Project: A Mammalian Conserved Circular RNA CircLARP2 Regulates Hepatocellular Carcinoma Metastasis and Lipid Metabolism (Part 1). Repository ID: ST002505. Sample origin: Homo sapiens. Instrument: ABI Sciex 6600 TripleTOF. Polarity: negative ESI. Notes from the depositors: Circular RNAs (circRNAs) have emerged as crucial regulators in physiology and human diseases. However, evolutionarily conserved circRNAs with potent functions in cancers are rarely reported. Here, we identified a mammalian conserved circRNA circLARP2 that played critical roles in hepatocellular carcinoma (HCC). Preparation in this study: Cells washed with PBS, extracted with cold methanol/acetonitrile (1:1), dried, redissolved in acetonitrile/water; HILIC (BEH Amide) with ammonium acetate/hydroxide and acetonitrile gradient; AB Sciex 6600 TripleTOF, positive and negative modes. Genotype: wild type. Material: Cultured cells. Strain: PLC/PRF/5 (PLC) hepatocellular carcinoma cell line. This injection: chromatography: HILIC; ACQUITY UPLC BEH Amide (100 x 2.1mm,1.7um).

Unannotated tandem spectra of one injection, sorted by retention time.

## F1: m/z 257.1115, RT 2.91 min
1) 214.0561; 100.0
2) 137.0174; 60.0
3) 214.0766; 40.0
4) 109.0063; 20.0

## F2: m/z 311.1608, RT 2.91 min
1) 235.1443; 100.0
2) 175.0891; 75.0
3) 41.9980; 50.0
4) 71.0235; 50.0
5) 91.0570; 50.0
6) 111.0610; 50.0
7) 137.0207; 50.0
8) 178.1253; 50.0
9) 214.0540; 50.0
10) 42.0035; 25.0
11) 42.0344; 25.0
12) 103.0487; 25.0
13) 110.0593; 25.0
14) 120.9782; 25.0
15) 135.0295; 25.0
16) 166.1224; 25.0
17) 257.1128; 25.0

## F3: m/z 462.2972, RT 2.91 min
1) 196.0382; 100.0
2) 78.9617; 31.4
3) 140.0139; 31.4
4) 195.9792; 20.9
5) 265.2559; 20.9
6) 401.2443; 20.9
7) 87.9728; 10.5
8) 140.9716; 10.5
9) 142.9689; 10.5
10) 147.0399; 10.5
11) 193.9759; 10.5
12) 195.9674; 10.5
13) 197.9809; 10.5
14) 248.9725; 10.5
15) 337.1318; 10.5
16) 344.1390; 10.5
17) 357.1045; 10.5
18) 419.1207; 10.5

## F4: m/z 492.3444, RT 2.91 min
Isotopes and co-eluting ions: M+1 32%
1) 492.3433; 100.0
2) 255.2349; 30.9
3) 196.0382; 15.6
4) 78.9592; 7.8
5) 483.2659; 7.8
6) 152.9926; 5.2
7) 224.0650; 5.2
8) 403.2593; 5.2
9) 135.0475; 2.6
10) 140.0073; 2.6
11) 197.9789; 2.6
12) 227.0235; 2.6
13) 245.0394; 2.6
14) 256.2303; 2.6
15) 281.2485; 2.6
16) 295.2560; 2.6
17) 295.2946; 2.6
18) 431.0825; 2.6
19) 448.1250; 2.6
20) 456.0031; 2.6
21) 456.0331; 2.6
22) 462.2958; 2.6
23) 462.3140; 2.6
24) 474.9249; 2.6
25) 475.1025; 2.6
26) 483.2998; 2.6
27) 483.3894; 2.6
28) 484.2981; 2.6

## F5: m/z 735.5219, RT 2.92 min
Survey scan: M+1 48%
1) 685.5300; 100.0
2) 686.5311; 10.0
3) 673.5232; 2.5

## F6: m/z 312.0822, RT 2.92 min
1) 150.0437; 100.0
2) 133.0141; 29.2
3) 107.0377; 21.9
4) 108.0183; 14.6
5) 229.1436; 14.6
6) 250.0712; 14.6
7) 250.0845; 14.6
8) 250.0912; 14.6
9) 276.0718; 14.6
10) 276.0835; 14.6
11) 91.0556; 7.3
12) 98.0236; 7.3
13) 135.0443; 7.3
14) 148.0349; 7.3
15) 158.0620; 7.3
16) 189.0602; 7.3
17) 202.0587; 7.3
18) 232.0775; 7.3
19) 251.0877; 7.3
20) 257.9246; 7.3
21) 258.9230; 7.3

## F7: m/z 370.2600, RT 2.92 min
1) 124.0436; 100.0
2) 134.0452; 100.0
3) 150.0437; 100.0
4) 41.9962; 50.0
5) 98.0194; 50.0
6) 150.0557; 50.0
7) 164.9852; 50.0
8) 202.0467; 50.0
9) 232.0604; 50.0
10) 242.0768; 50.0
11) 266.0437; 50.0
12) 291.0219; 50.0

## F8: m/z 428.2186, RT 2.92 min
1) 124.0374; 100.0
2) 113.0213; 50.0
3) 230.0569; 50.0
4) 238.1142; 50.0
5) 241.1268; 50.0
6) 270.1274; 50.0
7) 270.1505; 50.0

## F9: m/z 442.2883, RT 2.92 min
1) 392.2992; 100.0
2) 78.9604; 50.0
3) 134.0452; 25.0
4) 147.0569; 25.0
5) 150.0523; 25.0
6) 265.0980; 25.0
7) 406.2219; 25.0

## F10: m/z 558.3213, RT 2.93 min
1) 464.3102; 100.0
2) 281.2438; 61.5
3) 508.3441; 23.2
4) 506.3123; 23.1
5) 196.0461; 13.9
6) 283.2457; 13.9
7) 283.2551; 13.9
8) 78.9592; 9.3
9) 224.0692; 9.3
10) 242.0790; 9.3
11) 282.2415; 9.3
12) 303.2187; 9.3
13) 303.2334; 9.3
14) 361.1921; 9.3
15) 391.1339; 9.3
16) 224.0797; 4.6
17) 259.2441; 4.6
18) 267.2368; 4.6
19) 267.2575; 4.6
20) 282.2651; 4.6
21) 304.2399; 4.6
22) 333.2704; 4.6
23) 393.2571; 4.6
24) 464.3587; 4.6
25) 465.3039; 4.6

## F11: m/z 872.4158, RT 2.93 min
1) 673.5197; 100.0
2) 94.9212; 17.7
3) 674.5265; 17.7
4) 688.5428; 17.7
5) 92.9235; 8.8
6) 168.8556; 8.8
7) 464.3011; 8.8
8) 587.3406; 8.8
9) 687.5439; 8.8
10) 745.4738; 8.8
11) 797.4318; 8.8
12) 797.6024; 8.8
13) 798.4280; 8.8
14) 798.6425; 8.8
15) 834.5616; 8.8

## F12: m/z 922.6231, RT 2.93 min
1) 673.5233; 100.0
2) 872.5363; 60.0
3) 673.5452; 20.0
4) 673.5562; 20.0
5) 688.5539; 20.0
6) 862.5373; 20.0
7) 871.4990; 20.0
8) 871.5737; 20.0
9) 872.5820; 20.0
10) 873.5743; 20.0
11) 886.5632; 20.0
12) 886.5925; 20.0
13) 886.6092; 20.0
14) 904.5392; 20.0
